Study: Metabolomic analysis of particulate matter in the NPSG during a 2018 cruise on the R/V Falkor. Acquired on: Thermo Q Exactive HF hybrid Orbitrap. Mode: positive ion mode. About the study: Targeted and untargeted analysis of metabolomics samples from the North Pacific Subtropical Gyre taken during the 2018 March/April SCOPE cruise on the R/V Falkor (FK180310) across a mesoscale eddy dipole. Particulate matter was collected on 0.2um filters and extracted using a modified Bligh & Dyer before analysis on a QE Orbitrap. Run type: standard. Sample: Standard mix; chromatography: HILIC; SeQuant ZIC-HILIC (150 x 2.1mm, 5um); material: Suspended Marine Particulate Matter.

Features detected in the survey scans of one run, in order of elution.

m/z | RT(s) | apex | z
246.110 | 609 | 1.4e5 | -
322.186 | 609 | 7.7e4 | -
115.059 | 609 | 6.2e4 | -
132.966 | 609 | 6.1e4 | -
230.090 | 609 | 5.2e4 | -
213.972 | 609 | 4.3e4 | -
74.531 | 610 | 7.7e4 | -
413.987 | 610 | 6.0e4 | -
213.148 | 610 | 5.9e4 | -
229.016 | 610 | 5.5e4 | -
301.165 | 610 | 4.7e4 | -
228.123 | 610 | 4.7e4 | -
250.129 | 610 | 2.0e5 | -
498.951 | 610 | 1.2e5 | -
111.068 | 610 | 1.2e5 | -
166.086 | 610 | 7.2e4 | -
308.170 | 610 | 6.5e4 | -
183.994 | 610 | 6.3e4 | -
209.117 | 610 | 6.1e4 | -
267.976 | 610 | 5.0e4 | -
395.008 | 610 | 5.0e4 | -
275.135 | 611 | 1.8e5 | -
397.972 | 611 | 1.4e5 | -
178.083 | 611 | 6.3e4 | -
166.042 | 611 | 5.0e4 | -
232.118 | 611 | 4.2e4 | -
166.083 | 612 | 5.6e4 | -
128.118 | 612 | 5.2e4 | -
285.030 | 612 | 4.7e4 | -
364.233 | 612 | 4.2e4 | -
145.986 | 613 | 1.9e5 | -
239.985 | 613 | 1.1e5 | -
157.028 | 613 | 6.2e4 | -
211.097 | 613 | 6.0e4 | -
324.202 | 613 | 5.2e4 | -
167.093 | 613 | 5.0e4 | -
136.112 | 613 | 4.9e4 | -
129.091 | 613 | 4.8e4 | -
97.001 | 613 | 4.3e4 | -
194.077 | 614 | 1.4e5 | -
210.076 | 614 | 1.4e5 | -
406.153 | 614 | 8.0e4 | -
160.097 | 614 | 5.9e4 | -
119.090 | 614 | 5.3e4 | -
149.060 | 614 | 4.4e4 | -
185.026 | 615 | 2.0e5 | -
410.971 | 615 | 6.2e4 | -
214.107 | 615 | 5.5e4 | -
213.149 | 615 | 5.1e4 | -
399.969 | 615 | 4.6e4 | -
156.077 | 616 | 3.0e5 | -
308.990 | 616 | 1.6e5 | -
197.096 | 616 | 1.5e5 | -
309.991 | 616 | 7.3e4 | -
237.911 | 616 | 6.7e4 | -
544.939 | 616 | 6.6e4 | -
647.884 | 616 | 6.0e4 | -
294.154 | 616 | 5.6e4 | -
274.274 | 616 | 5.4e4 | -
169.122 | 616 | 5.3e4 | -
95.049 | 616 | 5.2e4 | -
60.058 | 616 | 5.1e4 | -
712.879 | 616 | 4.9e4 | -
252.068 | 616 | 4.7e4 | -
437.997 | 617 | 2.6e5 | -
199.993 | 617 | 4.8e4 | -
132.066 | 618 | 9.6e4 | -
220.064 | 618 | 8.6e4 | -
260.149 | 618 | 6.6e4 | -
134.999 | 618 | 5.6e4 | -
131.070 | 618 | 5.4e4 | -
259.008 | 619 | 7.3e4 | -
113.071 | 619 | 1.1e5 | -
129.066 | 619 | 9.9e4 | -
160.074 | 619 | 7.8e4 | -
227.303 | 619 | 5.4e4 | -
232.118 | 619 | 4.2e4 | -
148.043 | 620 | 1.1e5 | -
166.082 | 620 | 6.3e4 | -
222.057 | 620 | 5.3e4 | -
396.004 | 620 | 4.9e4 | -
220.070 | 620 | 4.7e4 | -
152.082 | 621 | 6.9e4 | -
241.004 | 621 | 5.1e4 | -
97.001 | 621 | 4.3e4 | -
152.128 | 621 | 4.2e4 | -
231.046 | 622 | 6.3e4 | -
151.062 | 622 | 5.9e4 | -
543.942 | 622 | 5.8e4 | -
184.057 | 622 | 5.4e4 | -
90.526 | 622 | 4.1e4 | -
327.001 | 623 | 5.9e4 | -
202.040 | 623 | 5.8e4 | -
189.076 | 623 | 4.2e4 | -
128.082 | 623 | 4.1e4 | -
179.054 | 624 | 1.1e5 | -
121.068 | 625 | 1.3e5 | -
182.024 | 625 | 1.3e5 | -
226.034 | 625 | 6.6e4 | -
207.029 | 625 | 6.6e4 | -
413.987 | 625 | 6.6e4 | -
227.024 | 625 | 6.5e4 | -
232.154 | 625 | 5.0e4 | -
194.052 | 625 | 4.1e4 | -
189.018 | 626 | 1.9e5 | -
288.035 | 626 | 1.4e5 | 1
232.042 | 626 | 1.0e5 | -
151.035 | 626 | 1.0e5 | -
106.038 | 626 | 7.7e4 | -
73.077 | 626 | 6.2e4 | -
283.154 | 626 | 5.0e4 | -
227.299 | 626 | 4.3e4 | -
167.154 | 626 | 4.2e4 | -
496.918 | 626 | 4.1e4 | -
170.140 | 626 | 4.1e4 | -
235.913 | 628 | 2.1e5 | -
123.394 | 628 | 7.0e4 | -
151.123 | 628 | 4.8e4 | -
224.037 | 628 | 2.1e5 | -
220.118 | 628 | 1.9e5 | -
207.073 | 628 | 1.1e5 | -
130.047 | 628 | 1.1e5 | -
542.940 | 628 | 8.5e4 | -
169.134 | 628 | 5.5e4 | -
216.086 | 628 | 5.0e4 | -
136.087 | 628 | 4.9e4 | -
195.069 | 629 | 2.2e5 | -
222.057 | 629 | 6.0e4 | -
136.022 | 629 | 5.7e4 | -
480.940 | 629 | 5.4e4 | -
399.970 | 629 | 5.3e4 | -
253.143 | 629 | 4.8e4 | -
195.974 | 629 | 4.3e4 | -
354.940 | 629 | 4.3e4 | -
203.115 | 630 | 2.9e5 | 2
216.123 | 630 | 7.6e4 | -
201.021 | 630 | 5.5e4 | -
167.068 | 631 | 2.8e5 | -
270.011 | 631 | 2.6e5 | -
218.139 | 631 | 1.5e5 | -
688.101 | 631 | 1.0e5 | -
365.068 | 631 | 8.1e4 | -
328.978 | 631 | 7.9e4 | -
351.018 | 631 | 4.9e4 | -
271.154 | 631 | 4.7e4 | -
244.155 | 631 | 4.6e4 | -
119.069 | 631 | 4.3e4 | -
274.274 | 631 | 4.2e4 | -
121.068 | 632 | 2.7e5 | -
233.915 | 632 | 2.5e5 | -
72.081 | 632 | 1.5e5 | -
411.989 | 632 | 1.4e5 | -
70.066 | 632 | 6.4e4 | -
647.884 | 632 | 5.9e4 | -
151.075 | 632 | 5.7e4 | -
74.033 | 632 | 5.6e4 | -
174.113 | 632 | 5.1e4 | -
149.060 | 632 | 4.4e4 | -
88.051 | 632 | 4.3e4 | -
110.027 | 633 | 3.0e5 | -
173.023 | 633 | 1.0e5 | -
117.102 | 633 | 4.3e4 | -
152.128 | 633 | 4.2e4 | -
150.091 | 634 | 5.0e4 | -
111.069 | 635 | 8.2e4 | -
158.154 | 635 | 6.2e4 | -
129.091 | 635 | 4.9e4 | -
255.123 | 635 | 4.5e4 | -
156.102 | 635 | 4.1e4 | -
140.082 | 636 | 6.6e4 | -
188.092 | 636 | 6.1e4 | -
60.058 | 636 | 6.1e4 | -
119.090 | 636 | 5.2e4 | -
353.981 | 637 | 9.7e4 | -
332.075 | 637 | 9.1e4 | -
120.066 | 637 | 8.2e4 | -
155.029 | 637 | 7.1e4 | -
105.070 | 637 | 6.6e4 | -
312.016 | 637 | 5.1e4 | -
93.041 | 637 | 4.2e4 | -
125.020 | 637 | 2.1e5 | -
171.065 | 637 | 1.0e5 | -
130.967 | 637 | 5.5e4 | -
280.139 | 637 | 5.3e4 | -
227.303 | 637 | 4.7e4 | -
172.116 | 637 | 4.6e4 | -
192.069 | 638 | 1.5e5 | -
250.111 | 638 | 1.1e5 | -
142.048 | 638 | 6.8e4 | -
225.038 | 638 | 6.4e4 | -
167.061 | 638 | 5.7e4 | -
115.059 | 638 | 5.3e4 | -
135.081 | 638 | 5.2e4 | -
169.050 | 638 | 4.5e4 | -
202.180 | 638 | 4.4e4 | -
136.087 | 638 | 4.3e4 | -
271.974 | 638 | 4.1e4 | -
140.997 | 639 | 5.5e4 | -
90.526 | 639 | 5.1e4 | -
410.971 | 640 | 5.2e4 | -
265.074 | 641 | 6.4e4 | -
363.140 | 641 | 6.2e4 | -
197.154 | 641 | 5.3e4 | -
285.975 | 641 | 5.0e4 | -
214.108 | 641 | 4.4e4 | -
399.969 | 641 | 4.4e4 | -
97.001 | 642 | 4.5e4 | -
60.058 | 642 | 4.1e4 | -
121.068 | 643 | 2.8e5 | -
210.123 | 643 | 1.5e5 | -
338.999 | 643 | 8.7e4 | -
455.962 | 643 | 7.6e4 | -
277.999 | 643 | 7.0e4 | -
186.112 | 643 | 5.4e4 | -
241.004 | 643 | 4.8e4 | -
114.103 | 643 | 4.5e4 | -
243.016 | 644 | 1.1e5 | -
157.028 | 644 | 6.2e4 | -
74.033 | 644 | 5.1e4 | -
313.144 | 644 | 4.6e4 | -
237.149 | 644 | 4.5e4 | -
101.071 | 645 | 1.5e5 | -
227.024 | 645 | 4.5e4 | -
148.073 | 646 | 6.4e4 | -
171.076 | 646 | 1.4e5 | -
128.082 | 646 | 5.0e4 | -
167.062 | 646 | 4.8e4 | -
227.299 | 646 | 4.6e4 | -
306.155 | 646 | 4.5e4 | -
251.099 | 646 | 4.3e4 | -
112.087 | 647 | 5.9e4 | -
215.164 | 647 | 5.2e4 | -
229.016 | 647 | 4.8e4 | -
138.103 | 647 | 4.4e4 | -
269.087 | 647 | 4.2e4 | -
327.001 | 647 | 4.1e4 | -
85.029 | 648 | 8.5e4 | -
149.096 | 648 | 5.8e4 | -
168.102 | 648 | 4.4e4 | -
332.083 | 649 | 2.2e5 | -
260.061 | 649 | 1.1e5 | -
377.133 | 650 | 1.8e5 | -
190.956 | 650 | 1.3e5 | -
183.036 | 650 | 1.1e5 | -
371.187 | 650 | 5.8e4 | -
128.118 | 650 | 5.7e4 | -
145.050 | 650 | 5.7e4 | -
197.154 | 650 | 5.3e4 | -
184.083 | 650 | 5.2e4 | -
377.146 | 650 | 4.9e4 | -
360.150 | 651 | 1.6e5 | -
202.108 | 651 | 8.3e4 | -
291.069 | 651 | 5.3e4 | -
482.939 | 651 | 4.3e4 | -
232.118 | 651 | 4.1e4 | -
365.093 | 652 | 7.2e4 | -
380.228 | 652 | 6.5e4 | -
216.086 | 652 | 6.0e4 | -
289.984 | 652 | 5.5e4 | -
253.144 | 652 | 5.1e4 | -
202.040 | 652 | 5.0e4 | -
158.154 | 652 | 4.9e4 | -
201.021 | 652 | 4.5e4 | -
301.165 | 652 | 4.5e4 | -
139.087 | 652 | 4.4e4 | -
216.005 | 653 | 1.8e5 | -
480.940 | 653 | 6.8e4 | -
123.964 | 653 | 6.0e4 | -
228.123 | 653 | 5.3e4 | -
160.097 | 653 | 5.2e4 | -
133.061 | 654 | 1.3e5 | -
90.526 | 654 | 6.5e4 | -
223.064 | 654 | 6.3e4 | -
194.077 | 654 | 5.9e4 | -
241.155 | 654 | 4.6e4 | -
336.326 | 654 | 4.2e4 | -
72.045 | 655 | 9.9e4 | -
340.036 | 655 | 9.1e4 | -
171.061 | 655 | 7.6e4 | -
324.202 | 655 | 5.9e4 | -
327.001 | 655 | 5.8e4 | -
169.050 | 655 | 5.6e4 | -
232.155 | 655 | 5.5e4 | -
376.233 | 655 | 5.1e4 | -
187.144 | 655 | 4.6e4 | -
204.123 | 655 | 2.5e5 | -
398.968 | 655 | 1.2e5 | -
140.067 | 655 | 9.4e4 | -
396.125 | 655 | 6.4e4 | -
225.038 | 655 | 6.3e4 | -
396.037 | 655 | 6.2e4 | -
189.076 | 655 | 5.2e4 | -
211.097 | 655 | 4.7e4 | -
271.154 | 655 | 4.3e4 | -
167.154 | 656 | 4.5e4 | -
129.066 | 656 | 4.5e4 | -
649.883 | 656 | 4.3e4 | -
87.045 | 658 | 8.0e4 | -
97.040 | 658 | 4.8e4 | -
626.909 | 658 | 4.5e4 | -
227.302 | 659 | 5.1e4 | -
86.061 | 660 | 1.7e5 | -
216.123 | 660 | 1.3e5 | -
183.032 | 660 | 1.1e5 | -
279.001 | 660 | 1.1e5 | -
304.175 | 660 | 8.0e4 | -
263.106 | 660 | 7.5e4 | -
96.045 | 660 | 5.8e4 | -
87.056 | 660 | 5.3e4 | -
139.050 | 660 | 4.6e4 | -
104.908 | 660 | 4.4e4 | -
257.139 | 661 | 4.5e4 | -
138.066 | 661 | 4.2e4 | -
254.999 | 663 | 6.4e4 | -
149.082 | 663 | 5.6e4 | -
65.012 | 663 | 5.6e4 | -
274.274 | 663 | 4.6e4 | -
169.134 | 663 | 4.3e4 | -
119.036 | 663 | 4.2e4 | -
197.995 | 664 | 1.2e5 | -
83.018 | 664 | 1.1e5 | -
204.087 | 664 | 7.4e4 | -
163.075 | 664 | 4.1e4 | -
248.095 | 664 | 4.7e4 | -
96.081 | 664 | 4.3e4 | -
121.068 | 665 | 2.3e5 | -
628.909 | 665 | 5.4e4 | -
153.077 | 665 | 5.1e4 | -
179.072 | 665 | 5.1e4 | -
269.125 | 665 | 5.0e4 | -
150.091 | 665 | 4.2e4 | -
316.000 | 668 | 8.3e4 | -
118.062 | 670 | 2.0e5 | -
210.082 | 670 | 5.4e4 | -
106.050 | 671 | 1.4e5 | -
253.144 | 671 | 5.0e4 | -
252.083 | 671 | 4.4e4 | -
60.058 | 671 | 4.3e4 | -
138.103 | 671 | 4.1e4 | -
230.102 | 672 | 1.8e5 | -
180.062 | 672 | 1.2e5 | -
76.040 | 672 | 1.2e5 | -
501.914 | 672 | 1.1e5 | -
223.104 | 672 | 7.1e4 | -
337.079 | 672 | 5.8e4 | -
238.052 | 672 | 5.1e4 | -
213.149 | 672 | 4.9e4 | -
184.057 | 672 | 4.4e4 | -
93.041 | 672 | 4.3e4 | -
88.040 | 673 | 1.7e5 | -
149.064 | 673 | 1.0e5 | -
350.017 | 673 | 9.5e4 | -
211.056 | 673 | 6.9e4 | -
110.072 | 673 | 2.5e5 | -
290.110 | 673 | 1.8e5 | -
210.087 | 673 | 9.6e4 | -
503.912 | 673 | 7.3e4 | -
181.109 | 673 | 4.9e4 | -
223.133 | 673 | 4.7e4 | -
127.076 | 674 | 9.8e4 | -
201.021 | 674 | 5.6e4 | -
271.974 | 674 | 5.0e4 | -
228.111 | 674 | 4.5e4 | -
454.961 | 675 | 1.0e5 | -
266.124 | 675 | 6.5e4 | -
119.036 | 675 | 4.8e4 | -
285.030 | 675 | 4.4e4 | -
97.001 | 677 | 4.6e4 | -
121.068 | 678 | 2.7e5 | -
410.971 | 678 | 5.1e4 | -
396.970 | 679 | 2.5e5 | -
138.028 | 679 | 1.9e5 | -
332.562 | 679 | 1.6e5 | 2
228.019 | 679 | 8.5e4 | -
169.122 | 679 | 4.7e4 | -
255.123 | 679 | 4.4e4 | -
352.980 | 680 | 2.0e5 | -
244.060 | 680 | 1.8e5 | -
349.074 | 680 | 1.6e5 | -
329.964 | 680 | 1.0e5 | -
686.086 | 680 | 8.8e4 | -
415.982 | 680 | 7.5e4 | -
496.918 | 680 | 5.6e4 | -
226.180 | 680 | 5.4e4 | -
97.040 | 680 | 5.0e4 | -
264.144 | 680 | 4.8e4 | -
186.112 | 680 | 4.8e4 | -
114.956 | 681 | 1.4e5 | -
116.989 | 681 | 1.0e5 | -
216.063 | 681 | 7.4e4 | -
215.164 | 681 | 5.5e4 | -
199.993 | 681 | 5.0e4 | -
202.180 | 681 | 4.2e4 | -
203.033 | 682 | 1.5e5 | -
72.081 | 682 | 1.4e5 | -
126.035 | 682 | 9.9e4 | -
98.978 | 682 | 8.0e4 | -
246.156 | 682 | 6.7e4 | -
140.997 | 682 | 6.5e4 | -
217.006 | 682 | 6.3e4 | -
